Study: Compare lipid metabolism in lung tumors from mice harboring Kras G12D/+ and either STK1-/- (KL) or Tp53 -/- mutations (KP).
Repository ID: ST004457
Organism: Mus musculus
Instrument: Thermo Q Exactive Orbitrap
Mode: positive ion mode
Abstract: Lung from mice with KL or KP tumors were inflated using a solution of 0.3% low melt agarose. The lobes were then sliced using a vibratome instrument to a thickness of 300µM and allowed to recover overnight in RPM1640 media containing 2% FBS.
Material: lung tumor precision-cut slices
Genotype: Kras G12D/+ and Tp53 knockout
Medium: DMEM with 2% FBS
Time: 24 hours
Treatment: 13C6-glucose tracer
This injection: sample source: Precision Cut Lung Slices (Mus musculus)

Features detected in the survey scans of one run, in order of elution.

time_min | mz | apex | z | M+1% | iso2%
14.22 | 721.590 | 1.4e6 | - | - | -
14.22 | 677.655 | 1.3e6 | 1 | 53 | -
14.23 | 818.664 | 4.2e6 | 1 | 52 | 25
14.23 | 940.739 | 3.0e6 | - | - | -
14.23 | 654.666 | 2.9e6 | - | - | -
14.23 | 635.635 | 1.8e6 | - | - | -
14.23 | 1303.296 | 1.4e6 | 1 | 71 | 34
14.23 | 1556.393 | 1.4e6 | 1 | 84 | 50
14.23 | 687.588 | 9.8e5 | - | - | -
14.24 | 1296.252 | 6.0e6 | 1 | 98 | 46
14.24 | 660.669 | 1.3e6 | 1 | 36 | -
14.24 | 876.661 | 9.3e5 | - | - | -
14.24 | 848.739 | 9.2e5 | - | - | -
14.24 | 810.638 | 8.8e5 | - | - | -
14.25 | 1318.234 | 4.2e6 | 1 | 92 | 51
14.25 | 612.608 | 3.4e6 | 1 | 41 | -
14.25 | 570.546 | 3.0e6 | 1 | 49 | -
14.25 | 821.675 | 2.7e6 | 1 | 57 | -
14.25 | 654.649 | 2.6e6 | - | - | -
14.25 | 707.677 | 2.4e6 | 1 | 57 | -
14.25 | 622.578 | 2.3e6 | 1 | 43 | -
14.25 | 553.519 | 2.0e6 | 1 | 40 | -
14.25 | 1000.836 | 1.7e6 | - | - | -
14.25 | 662.676 | 1.2e6 | - | - | -
14.25 | 782.761 | 1.1e6 | - | - | -
14.25 | 957.858 | 9.4e5 | - | - | -
14.25 | 656.655 | 8.2e5 | - | - | -
14.26 | 908.807 | 7.2e6 | 1 | 66 | 22
14.26 | 634.632 | 5.0e6 | - | - | -
14.26 | 686.585 | 2.1e6 | - | - | -
14.26 | 644.666 | 9.9e5 | - | - | -
14.27 | 802.633 | 4.9e6 | 1 | 50 | 24
14.27 | 941.743 | 2.0e6 | - | - | -
14.27 | 828.684 | 1.9e6 | 1 | 65 | -
14.27 | 1578.376 | 1.3e6 | 1 | 111 | 60
14.27 | 658.662 | 9.5e5 | 1 | 55 | -
14.27 | 699.608 | 9.3e5 | - | - | -
14.27 | 1575.364 | 8.7e5 | 1 | 131 | -
14.28 | 929.809 | 2.4e6 | 1 | 38 | 33
14.28 | 1001.839 | 1.4e6 | 1 | 35 | -
